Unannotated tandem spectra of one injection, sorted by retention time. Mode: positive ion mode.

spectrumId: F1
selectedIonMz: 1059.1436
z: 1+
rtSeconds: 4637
mass_to_charge: [1024.2249,1041.2715,1042.2013]
RelativeIntensity: [4,4,100]

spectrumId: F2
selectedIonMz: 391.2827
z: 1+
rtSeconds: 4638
mass_to_charge: [71.0640,113.1083,149.0535,167.0703,261.1293,279.1985,279.8296]
RelativeIntensity: [13,27,100,21,14,93,3]

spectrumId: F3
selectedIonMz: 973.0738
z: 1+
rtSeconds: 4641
mass_to_charge: [322.1063,522.4665,617.7914,649.1166,684.8785,690.0772,732.9632,816.2816,819.1332,874.1085,879.7955,913.0547,917.3643,927.2812,938.3044,950.0381,955.1749,956.2817]
RelativeIntensity: [13,8,12,8,8,14,8,9,8,12,8,17,11,17,11,7,99,100]

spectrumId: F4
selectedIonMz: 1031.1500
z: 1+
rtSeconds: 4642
mass_to_charge: [209.1834,211.2081,217.2502,222.1152,239.2879,520.7921,536.5475,729.0867,773.8233,846.0516,934.5548,942.9763,968.1932,982.2457,995.4457,1013.1642,1014.1862,1018.6111]
RelativeIntensity: [4,3,3,3,4,3,3,3,4,3,4,3,7,3,6,51,100,5]

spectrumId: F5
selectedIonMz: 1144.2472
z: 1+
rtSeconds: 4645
mass_to_charge: [512.6746,723.7875,729.6774,892.7193,893.7299,903.9239,1041.0995,1074.4469,1080.4442,1090.1609,1092.3828,1096.1566,1103.2921,1109.4054,1110.2965,1117.1738,1127.2761,1128.1582]
RelativeIntensity: [5,8,4,7,7,5,4,6,5,31,8,8,7,9,4,4,100,8]

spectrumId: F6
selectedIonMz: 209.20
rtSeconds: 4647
mass_to_charge: [139.1537,149.0528,167.0583,191.0250]
RelativeIntensity: [12,100,47,70]

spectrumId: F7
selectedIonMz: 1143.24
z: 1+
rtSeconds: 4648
mass_to_charge: [246.2827,568.6910,789.7926,891.6804,901.0817,930.2371,988.6253,1036.7509,1039.3719,1080.4008,1087.3992,1088.2225,1089.3258,1090.3995,1108.2982,1125.2537,1126.2556,1128.1670]
RelativeIntensity: [9,8,19,15,9,9,9,11,10,9,9,14,10,40,46,79,100,12]

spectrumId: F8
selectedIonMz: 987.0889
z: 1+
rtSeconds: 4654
mass_to_charge: [324.3439,617.7495,631.7737,644.7086,659.7231,662.7927,674.6909,675.9629,687.8030,715.8836,803.0284,887.0972,900.2895,941.2568,952.1349,968.4793,969.3826,970.2025]
RelativeIntensity: [3,4,6,4,6,3,3,4,16,4,3,4,4,3,4,10,48,100]

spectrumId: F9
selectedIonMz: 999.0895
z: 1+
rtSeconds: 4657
mass_to_charge: [578.1496,645.7241,673.7518,701.8215,715.7599,730.9394,731.8362,743.9199,785.1068,814.1276,901.2323,942.1005,943.0365,963.1442,964.2004,969.2087,981.0657,982.0848]
RelativeIntensity: [4,4,4,4,3,7,4,6,3,4,3,5,5,12,41,4,40,100]

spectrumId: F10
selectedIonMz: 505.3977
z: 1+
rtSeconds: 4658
mass_to_charge: [137.1660,221.2661,283.1361,299.1584,379.3343,387.3982,393.0093,414.4826,435.4268,445.3714,446.4993,461.0968,469.5176,486.3921,487.5639,488.4413,495.9187,497.0221]
RelativeIntensity: [27,19,26,23,20,15,27,22,22,29,25,24,20,38,100,40,27,26]

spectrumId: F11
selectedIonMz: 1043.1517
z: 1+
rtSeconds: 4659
mass_to_charge: [370.2185,604.6643,674.7772,756.1084,790.6998,830.9207,945.3878,950.5536,955.2457,964.1414,967.1998,1007.2686,1008.2944,1015.2081,1023.2283,1025.2112,1026.1799,1026.8650]
RelativeIntensity: [5,4,4,4,4,4,7,4,4,4,4,4,15,5,4,46,100,4]

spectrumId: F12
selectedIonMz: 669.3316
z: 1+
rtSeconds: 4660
mass_to_charge: [277.2623,295.2630,311.3292,312.2881,340.0379,369.3959,550.8351,552.6555,556.4789,609.6323,611.2280,649.9247,651.1626,652.2158]
RelativeIntensity: [7,57,5,4,15,2,3,14,2,8,3,2,24,100]

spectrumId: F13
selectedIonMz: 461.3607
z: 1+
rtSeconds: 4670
mass_to_charge: [83.1194,85.0803,99.1201,113.1243,141.1515,149.0134,155.1311,166.9996,168.0340,289.0717,303.1599,307.1661,321.1791,443.4982]
RelativeIntensity: [7,35,47,8,69,9,48,3,2,100,70,32,30,4]

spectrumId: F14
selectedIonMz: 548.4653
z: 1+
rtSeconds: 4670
mass_to_charge: [103.9074,147.8377,154.9377,179.1328,185.9797,243.2730,247.3127,264.2706,274.7938,310.6856,391.4100,470.9223,490.3328,497.0532]
RelativeIntensity: [15,12,13,14,17,13,13,19,14,13,14,13,100,18]

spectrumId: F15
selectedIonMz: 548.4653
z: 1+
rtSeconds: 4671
mass_to_charge: [137.1140,179.1273,238.9597,264.3270,306.1418,313.3845,348.1784,376.3381,385.2127,411.4166,475.4379,490.4082,491.4812,514.3918,520.6594,530.5131,531.4136,532.3756]
RelativeIntensity: [10,8,13,11,7,8,11,7,9,7,12,100,18,7,10,61,44,9]

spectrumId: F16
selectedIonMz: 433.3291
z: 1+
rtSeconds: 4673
mass_to_charge: [85.0901,99.1142,127.1124,141.0557,148.9774,167.0868,274.0294,275.0915,289.0759,289.8500,293.1972,307.2318,320.9243,323.0300,375.1537,415.4149,416.1684]
RelativeIntensity: [44,14,66,70,19,2,6,100,72,4,22,25,5,6,3,6,5]

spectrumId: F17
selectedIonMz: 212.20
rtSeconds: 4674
mass_to_charge: [86.1035,97.1310,122.0431,123.1057,124.1309,129.0660,135.9169,138.1582,141.1465,152.0911,155.1477,166.1954,168.1166,171.0215,179.2148,182.0943,194.1401,195.1417]
RelativeIntensity: [51,5,11,32,17,7,8,10,100,54,37,50,9,19,22,7,62,48]

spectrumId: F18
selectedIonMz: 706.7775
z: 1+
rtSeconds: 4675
mass_to_charge: [184.0634,282.2837,300.3197,338.4044,352.4069,538.6698,548.7314,549.6464,552.7037,576.6695,577.6699,578.6940,579.7562,594.6852,595.6378,618.7498,648.8730,689.7015]
RelativeIntensity: [7,32,21,58,11,34,61,9,9,100,30,40,7,22,6,16,5,7]

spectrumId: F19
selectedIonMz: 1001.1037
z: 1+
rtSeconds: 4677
mass_to_charge: [281.2440,300.3720,423.4353,493.4631,572.7907,661.0952,717.4280,745.0098,860.4428,941.0266,943.1156,955.0933,966.1462,967.1510,982.6897,983.3061,984.1498,992.8205]
RelativeIntensity: [3,5,3,4,5,3,4,3,4,5,5,5,21,7,10,57,100,5]

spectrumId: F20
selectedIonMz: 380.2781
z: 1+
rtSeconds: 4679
mass_to_charge: [95.0531,97.1245,121.0306,167.1384,190.1749,198.0307,210.1152,252.2528,268.1195,319.2690,321.2614,322.1342,332.2737,334.1049,345.0199,352.3592,362.3144,363.2356]
RelativeIntensity: [14,12,19,18,17,9,15,9,27,16,26,29,9,12,15,18,66,100]

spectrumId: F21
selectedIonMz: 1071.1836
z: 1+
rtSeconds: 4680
mass_to_charge: [536.4146,630.5882,688.1675,813.6852,861.8741,894.1590,950.4473,973.2709,992.8313,1013.2885,1021.4150,1034.3208,1035.5369,1036.3713,1039.6902,1052.7448,1053.4753,1054.3568]
RelativeIntensity: [3,4,3,3,3,5,3,4,6,9,3,7,6,5,4,14,65,100]

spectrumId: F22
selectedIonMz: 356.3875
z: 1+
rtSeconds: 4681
mass_to_charge: [258.1819,286.2275,287.3285,313.3646,320.2061]
RelativeIntensity: [64,100,65,87,74]

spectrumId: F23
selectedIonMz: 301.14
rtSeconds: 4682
mass_to_charge: [240.2316,276.8194,277.8250,282.3145,283.3188,301.1402]
RelativeIntensity: [9,1,2,13,3,100]

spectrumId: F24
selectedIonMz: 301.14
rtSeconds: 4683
mass_to_charge: [135.0814,169.0654,178.0325,187.1410,189.1437,199.0655,223.1783,227.2409,240.2280,241.1082,243.1552,245.2239,246.7399,259.2657,271.3235,282.2789,283.3177,284.2239]
RelativeIntensity: [5,6,5,12,6,8,7,18,55,7,5,7,3,8,3,100,70,23]

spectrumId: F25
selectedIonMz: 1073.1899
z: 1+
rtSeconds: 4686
mass_to_charge: [322.9953,370.4529,435.3542,643.2914,751.6644,775.1599,913.9204,935.1381,949.0720,992.5843,1000.1151,1010.3684,1013.3899,1038.5928,1043.3566,1051.9890,1055.0879,1056.2012]
RelativeIntensity: [8,5,6,8,4,5,6,6,7,6,14,11,4,10,5,5,43,100]

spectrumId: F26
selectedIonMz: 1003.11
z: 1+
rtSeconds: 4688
mass_to_charge: [212.1784,356.7472,368.4294,653.8494,655.7851,703.9772,718.6065,761.9635,774.9917,834.0522,843.4630,925.4532,928.6450,943.1519,968.3946,975.8712,985.2022,986.1835]
RelativeIntensity: [9,18,9,8,8,15,11,11,13,8,10,8,12,17,11,10,89,100]

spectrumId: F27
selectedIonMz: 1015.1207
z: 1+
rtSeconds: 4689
mass_to_charge: [603.6414,659.8095,687.8969,715.9243,861.1271,879.0648,887.0324,917.1415,941.0947,943.8383,955.7127,969.4007,970.0137,978.3271,979.4750,981.5455,997.2220,998.2309]
RelativeIntensity: [5,15,8,6,5,6,4,7,4,7,6,8,6,9,10,4,20,100]

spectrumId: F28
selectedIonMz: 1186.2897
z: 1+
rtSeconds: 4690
mass_to_charge: [767.1123,899.3598,906.0272,907.0413,1048.2819,1082.3674,1090.3763,1102.6196,1111.5525,1131.1418,1132.3135,1134.4575,1138.5575,1150.7290,1151.4579,1152.4893,1168.5200,1169.5743]
RelativeIntensity: [4,5,8,5,8,6,6,4,8,13,17,10,5,5,13,17,11,100]

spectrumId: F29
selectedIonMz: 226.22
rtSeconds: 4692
mass_to_charge: [72.0625,122.9728,138.1491,152.1723,155.2037,167.1424,169.2202,170.1577,179.1861,180.1828,184.1566,185.0346,186.1871,191.1363,192.2220,193.2213,208.1995,210.1973]
RelativeIntensity: [18,7,8,6,11,14,36,11,3,76,7,14,8,3,4,13,100,8]

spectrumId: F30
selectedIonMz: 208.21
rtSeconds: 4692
mass_to_charge: [207.1942,208.1359,208.1691,208.2055,208.2369,208.2453]
RelativeIntensity: [1,1,23,100,1,1]

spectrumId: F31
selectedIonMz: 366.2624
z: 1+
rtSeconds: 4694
mass_to_charge: [125.0640,225.1050,264.0912,268.2700,279.3134,293.3524,296.1218,302.2781,307.0484,308.2383,309.1192,320.3157,324.3840,332.2749,340.1475,348.2204,349.3874]
RelativeIntensity: [2,7,2,4,2,3,5,3,2,8,100,2,8,2,32,16,37]

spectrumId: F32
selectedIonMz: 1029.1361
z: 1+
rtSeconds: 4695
mass_to_charge: [239.2819,908.2316,969.6854,994.2224,1009.9080,1010.9155,1012.0912]
RelativeIntensity: [2,2,2,3,3,22,100]

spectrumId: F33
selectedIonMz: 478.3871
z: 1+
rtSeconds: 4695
mass_to_charge: [102.1274,167.9936,245.8892,263.9009,304.9040,315.1937,322.9136,360.8383,402.8631,418.8572,419.8517,430.0210,464.8393]
RelativeIntensity: [19,22,5,15,22,3,24,50,3,3,100,3,4]

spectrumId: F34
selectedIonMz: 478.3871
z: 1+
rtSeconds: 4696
mass_to_charge: [122.9647,167.9967,178.1459,292.2906,293.2762,392.3693,402.3264,405.1675,408.4579,419.7163,420.3607,421.2696,433.4305,442.2503,460.2139,461.3108,465.2928,469.7535]
RelativeIntensity: [8,8,8,7,8,12,9,10,11,12,15,16,9,9,100,50,12,9]

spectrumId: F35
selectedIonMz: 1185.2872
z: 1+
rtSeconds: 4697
mass_to_charge: [495.5884,780.2095,807.9001,881.9388,933.8872,972.8911,1048.3788,1109.4786,1131.6328,1132.5272,1149.6229,1150.5167,1163.5729,1167.4417,1168.4038,1170.3058,1180.4537,1183.3440]
RelativeIntensity: [8,10,11,10,11,9,10,9,15,13,11,40,13,76,100,8,10,9]

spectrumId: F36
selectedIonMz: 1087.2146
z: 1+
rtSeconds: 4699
mass_to_charge: [489.3546,512.3146,616.6314,645.8996,652.5970,750.1995,760.5510,777.7069,835.7338,850.8974,898.2208,1008.1526,1013.3947,1024.0586,1027.8440,1060.2233,1069.1600,1070.2683]
RelativeIntensity: [10,6,7,8,6,9,7,8,8,6,7,8,14,9,14,10,64,100]

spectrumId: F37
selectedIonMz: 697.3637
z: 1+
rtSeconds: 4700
mass_to_charge: [139.0807,253.2457,311.3835,323.3021,340.0243,520.6223,552.8010,565.7504,568.3453,580.7850,636.5959,639.4910,640.5391,671.8443,678.6624,679.6948,680.4267,681.4773]
RelativeIntensity: [4,5,16,100,29,3,10,3,3,26,2,4,3,4,19,33,86,4]

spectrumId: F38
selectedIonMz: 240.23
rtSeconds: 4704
mass_to_charge: [113.1140,140.1440,151.1790,164.1891,166.1961,167.0268,168.1077,180.2177,181.1234,182.0373,191.1804,194.2092,195.2323,198.1325,199.0465,199.8186,208.2222,212.1544]
RelativeIntensity: [4,5,15,29,20,4,15,100,90,83,6,71,13,5,5,6,16,6]

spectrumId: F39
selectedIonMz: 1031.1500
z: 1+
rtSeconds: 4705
mass_to_charge: [469.5422,581.4199,604.8151,610.8683,618.8617,666.7284,680.5240,757.6240,777.6014,779.2260,809.0428,873.5334,882.6398,943.4787,985.2558,1009.1116,1013.1416,1014.2442]
RelativeIntensity: [4,4,5,4,7,10,4,4,4,5,4,8,4,10,8,9,49,100]

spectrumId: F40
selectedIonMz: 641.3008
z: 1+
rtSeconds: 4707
mass_to_charge: [137.1248,267.2879,284.2267,340.0528,453.3594,496.2551,545.1877,565.8620,581.5783,599.3982,620.1547,621.8190,623.5432,624.2984]
RelativeIntensity: [2,51,5,25,3,3,3,2,2,2,2,4,51,100]

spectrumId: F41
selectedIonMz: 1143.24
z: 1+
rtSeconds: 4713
mass_to_charge: [1090.4093,1125.1733,1126.3409,1127.0714]
RelativeIntensity: [4,6,100,2]

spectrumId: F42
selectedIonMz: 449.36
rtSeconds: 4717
mass_to_charge: [137.1825,141.0969,143.1387,149.1171,150.0565,151.0994,289.1374,290.1456,291.1944,295.3214,307.3383,308.2682,309.2024,389.3399,393.2614,431.3956,432.3075,433.2060]
RelativeIntensity: [3,82,19,4,10,4,44,95,100,5,14,21,33,4,7,16,5,3]

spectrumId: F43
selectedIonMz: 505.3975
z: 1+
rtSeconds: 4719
mass_to_charge: [151.0161,165.0525,238.2710,322.3353,393.2523,394.1556,416.2095,429.1025,445.2469,447.4659,451.5061,463.4716,469.3813,477.0331,487.4118,488.2080,488.9212,497.3116]
RelativeIntensity: [12,26,12,9,9,8,12,12,31,15,15,17,24,12,100,27,9,21]

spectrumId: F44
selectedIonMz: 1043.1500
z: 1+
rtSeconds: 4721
mass_to_charge: [338.2755,356.2956,378.3407,464.2742,647.6923,687.2961,687.9286,703.1291,715.6942,808.9473,831.7240,924.2819,969.2158,983.2713,1006.1094,1008.2927,1025.1919,1026.1848]
RelativeIntensity: [10,9,6,7,8,6,11,7,15,8,10,6,10,12,8,9,49,100]

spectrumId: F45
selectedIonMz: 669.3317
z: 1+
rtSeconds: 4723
mass_to_charge: [295.3016,311.3834,340.0889,341.2948,398.2472,535.0757,551.0342,552.1134,552.7789,577.5754,592.6594,607.0388,608.9293,609.7816,611.8793,651.6543,652.4801,661.2086]
RelativeIntensity: [92,10,47,3,3,5,7,8,15,3,3,4,3,3,5,35,100,3]

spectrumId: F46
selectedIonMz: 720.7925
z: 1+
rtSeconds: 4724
mass_to_charge: [184.0730,300.3249,338.3771,339.3813,356.3878,548.6137,566.6213,576.6433,594.6528,604.6743,632.7050,650.7117,720.7954]
RelativeIntensity: [20,8,70,3,11,4,100,5,40,2,27,4,7]

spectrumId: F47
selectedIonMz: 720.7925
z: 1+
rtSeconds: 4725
mass_to_charge: [184.1074,300.3606,326.3871,338.3848,566.7130,576.8365,594.7479,595.7163,604.7912,632.8143,633.8399,634.8497,650.8582,651.9995,702.9325,703.7285]
RelativeIntensity: [5,6,2,40,100,5,50,2,4,33,14,2,3,2,5,4]

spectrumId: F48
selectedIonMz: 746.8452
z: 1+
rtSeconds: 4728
mass_to_charge: [746.4392,746.4924,746.5613,746.6061,746.8453,747.1100,747.1753]
RelativeIntensity: [1,1,1,1,100,1,1]

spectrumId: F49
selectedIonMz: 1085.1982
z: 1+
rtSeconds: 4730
mass_to_charge: [435.3438,580.0571,619.7333,627.6914,663.6937,777.4658,927.0341,945.1089,966.0708,987.2003,992.4555,1025.2257,1042.1223,1050.3950,1051.4705,1067.0924,1068.2432,1068.9484]
RelativeIntensity: [3,4,3,3,3,2,3,3,2,10,4,6,6,8,7,34,100,3]

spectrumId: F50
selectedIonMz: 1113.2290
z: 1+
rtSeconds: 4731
mass_to_charge: [225.2217,253.2157,338.3407,590.9980,721.0936,825.1959,860.8149,902.1826,992.2589,1006.2249,1051.3126,1054.2747,1063.6503,1078.4757,1093.9596,1095.2607,1096.2773,1097.3403]
RelativeIntensity: [4,7,4,4,4,4,3,4,4,5,4,5,3,7,5,44,100,4]

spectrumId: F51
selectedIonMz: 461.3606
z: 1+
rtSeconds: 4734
mass_to_charge: [85.1049,97.1325,99.1179,141.1485,149.0991,155.1272,167.1356,287.8084,289.1125,289.7318,303.2196,307.1806,321.2521,403.2957,443.3643,444.3636]
RelativeIntensity: [36,3,41,90,12,56,2,4,100,2,71,41,21,3,4,2]

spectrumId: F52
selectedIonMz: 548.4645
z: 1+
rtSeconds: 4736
mass_to_charge: [179.0383,251.8493,296.2433,313.2678,319.0048,323.3394,407.4487,418.1632,461.6598,475.4133,488.7518,490.2926,491.4718,513.3693,530.6343,531.5323,532.2733,541.0218]
RelativeIntensity: [11,11,11,15,13,10,12,15,10,10,23,100,28,14,82,89,12,12]

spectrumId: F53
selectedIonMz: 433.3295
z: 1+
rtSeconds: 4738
mass_to_charge: [127.0486,141.0878,149.0391,167.0661,273.9754,275.1198,287.2396,289.1801,293.1418,307.2019,321.0482,322.9801,415.3178,416.3004]
RelativeIntensity: [78,94,28,2,4,100,3,86,31,29,4,5,11,10]

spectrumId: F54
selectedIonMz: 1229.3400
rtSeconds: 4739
mass_to_charge: [269.2565,564.8475,638.5776,652.8842,820.8353,822.6297,878.8523,929.7071,959.9996,1117.0988,1169.1301,1173.3101,1177.7524,1180.2924,1193.5879,1194.4301,1211.4020,1212.5039]
RelativeIntensity: [4,5,4,4,7,5,4,4,7,3,4,4,4,3,21,12,100,21]

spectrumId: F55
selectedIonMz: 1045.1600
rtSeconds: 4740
mass_to_charge: [310.3783,356.7019,455.4297,512.2824,579.6281,740.4619,805.8890,833.6370,870.2980,875.7256,958.5502,965.9169,984.8452,1003.5057,1005.1900,1027.4127,1028.1748,1035.2354]
RelativeIntensity: [10,9,9,9,13,17,11,19,11,9,15,10,29,9,22,42,100,56]

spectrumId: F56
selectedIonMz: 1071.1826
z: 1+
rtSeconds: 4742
mass_to_charge: [225.2357,239.0007,370.4473,594.7812,732.8746,950.2527,1052.3490,1053.3612,1054.2908]
RelativeIntensity: [2,3,3,3,3,2,6,30,100]

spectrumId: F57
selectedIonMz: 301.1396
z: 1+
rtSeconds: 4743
mass_to_charge: [115.8565,118.1595,128.9090,133.8856,150.9906,165.9762,194.0108,222.8495,230.7751,240.2319,241.2489,245.0804,276.8153,277.8260,282.3144,283.3157,301.1403]
RelativeIntensity: [1,1,1,1,1,1,1,2,1,11,1,2,4,5,4,1,100]

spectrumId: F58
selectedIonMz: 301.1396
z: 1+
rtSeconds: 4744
mass_to_charge: [82.0369,99.0225,111.1297,185.0417,197.1921,199.1611,213.2105,227.2674,240.2255,241.1630,242.2185,243.1496,245.2587,255.2664,273.1754,282.2977,283.2337,284.1231]
RelativeIntensity: [8,25,6,16,7,8,8,37,93,26,25,61,9,47,35,82,100,44]

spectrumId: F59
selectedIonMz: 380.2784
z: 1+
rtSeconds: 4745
mass_to_charge: [107.1195,123.1428,152.0653,167.1853,195.0043,208.1212,210.9841,223.1996,240.1965,293.2726,320.2644,323.2229,324.1891,334.3331,336.3865,362.4232,363.1555,364.2888]
RelativeIntensity: [12,25,14,11,31,17,18,11,11,25,53,13,12,15,18,100,40,57]

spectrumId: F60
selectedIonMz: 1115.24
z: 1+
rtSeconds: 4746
mass_to_charge: [225.8894,356.3697,357.4401,392.2854,762.5963,818.7063,943.4811,1003.2554,1018.0840,1022.1668,1052.2899,1069.7876,1076.8312,1080.3463,1081.4009,1096.8779,1098.2020,1098.9503]
RelativeIntensity: [4,4,5,3,3,5,4,5,4,3,3,3,5,11,5,18,100,4]

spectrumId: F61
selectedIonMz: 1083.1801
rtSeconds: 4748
mass_to_charge: [543.6107,547.7714,712.2447,743.1110,814.0208,815.0121,870.2237,964.0824,1027.4713,1040.1960,1047.5104,1048.2997,1053.4202,1054.5767,1055.4796,1065.1531,1066.2760,1067.2128]
RelativeIntensity: [4,4,4,6,9,5,9,4,4,8,7,41,7,5,4,38,100,8]

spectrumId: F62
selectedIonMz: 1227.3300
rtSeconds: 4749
mass_to_charge: [546.6813,550.6785,735.8505,888.8356,1007.8743,1053.3962,1073.1842,1074.3105,1172.2656,1174.4865,1182.3160,1190.4847,1192.3577,1197.3386,1209.7257,1210.5400,1223.2910,1225.4706]
RelativeIntensity: [5,4,9,5,6,6,4,7,11,12,5,7,24,7,85,100,5,13]

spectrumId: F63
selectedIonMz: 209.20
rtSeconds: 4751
mass_to_charge: [139.1441,149.0680,167.0064,182.2122,191.0175]
RelativeIntensity: [11,100,55,12,93]

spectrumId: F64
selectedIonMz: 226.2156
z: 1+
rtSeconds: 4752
mass_to_charge: [115.1416,123.1184,125.1181,164.1852,165.1684,166.2114,167.1645,168.1087,180.1964,181.2202,185.0750,186.0388,208.2304,210.1746]
RelativeIntensity: [6,9,5,13,9,55,13,17,55,9,22,10,100,2]

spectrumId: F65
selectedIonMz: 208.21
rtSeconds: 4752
mass_to_charge: [207.1922,208.1362,208.1690,208.2055,208.2256]
RelativeIntensity: [1,1,25,100,1]

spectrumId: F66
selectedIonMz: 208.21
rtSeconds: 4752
mass_to_charge: [149.1383,166.9899,167.8912,182.1934,191.1053]
RelativeIntensity: [100,57,9,41,39]

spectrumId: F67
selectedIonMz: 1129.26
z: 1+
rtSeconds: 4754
mass_to_charge: [356.4355,678.9863,681.2158,783.6139,860.1356,868.9164,894.4339,975.8433,1032.5482,1037.0630,1055.2726,1057.9821,1068.3813,1074.4047,1076.5115,1086.4327,1111.4167,1112.4563]
RelativeIntensity: [8,12,12,9,8,9,22,18,17,10,9,9,12,41,14,9,100,79]

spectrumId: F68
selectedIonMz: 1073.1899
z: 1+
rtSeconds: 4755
mass_to_charge: [507.6802,627.6297,630.8250,692.6289,742.5145,744.6530,780.3646,803.1414,834.7452,854.1818,933.6591,968.8462,1004.3593,1030.1576,1035.3044,1036.7753,1055.1992,1056.2753]
RelativeIntensity: [6,12,5,25,5,5,7,6,8,7,9,9,6,6,7,6,24,100]

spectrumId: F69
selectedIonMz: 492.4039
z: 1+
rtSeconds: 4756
mass_to_charge: [270.3286,325.2156,344.2782,361.2796,374.2482,431.8101,432.7808,434.1565,446.4481,447.4729,450.3127,456.1044,457.6947,460.5136,463.4785,474.4170,475.3873,476.3300]
RelativeIntensity: [15,18,8,11,10,19,9,42,13,100,9,12,14,8,10,83,95,8]

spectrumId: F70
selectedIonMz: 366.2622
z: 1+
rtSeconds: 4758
mass_to_charge: [119.0754,198.1902,200.1128,219.2385,240.1569,281.2639,282.3390,306.2278,307.0527,308.2728,309.1392,311.3239,327.0125,330.2227,335.3930,340.1372,348.3276,349.4122]
RelativeIntensity: [3,3,3,4,6,5,5,19,16,12,100,3,18,9,3,33,40,41]

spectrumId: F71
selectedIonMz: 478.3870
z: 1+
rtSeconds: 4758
mass_to_charge: [102.1272,148.0710,167.9931,196.8027,263.8998,286.9322,304.9034,322.9136,360.8379,418.8535,419.8511]
RelativeIntensity: [13,2,13,2,9,2,23,26,40,5,100]

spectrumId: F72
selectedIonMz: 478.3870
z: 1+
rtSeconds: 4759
mass_to_charge: [167.9750,196.0894,230.1010,295.2922,323.3455,350.2651,418.3032,419.2384,420.2817,421.2296,421.9293,430.6630,434.5268,436.3024,437.2293,459.4205,460.4728,461.5509]
RelativeIntensity: [14,9,5,8,7,7,23,18,17,23,5,5,5,5,9,6,100,35]

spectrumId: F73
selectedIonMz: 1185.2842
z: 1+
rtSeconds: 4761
mass_to_charge: [1169.3192]
RelativeIntensity: [100]

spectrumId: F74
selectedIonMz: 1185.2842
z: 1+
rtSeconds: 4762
mass_to_charge: [1132.2963,1168.2717]
RelativeIntensity: [3,100]

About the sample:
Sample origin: Homo sapiens
Mass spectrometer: LTQ Orbitrap Velos
Study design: Primary human microvascular endothelial cells were infected with icMERS-CoV or mock-treated, and lipids were profiled over a 0 to 48 h time course. The design compares infected cells with time-matched mock controls to capture the host lipidome response.
Sample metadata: material: primary human microvascular endothelial cells; method: lipidomics, positive mode, HSS T3 column, LTQ Orbitrap Velos; treatment: icMERS-CoV infection; extract: MPLEx chloroform phase (lipids); time: 36 h
Study: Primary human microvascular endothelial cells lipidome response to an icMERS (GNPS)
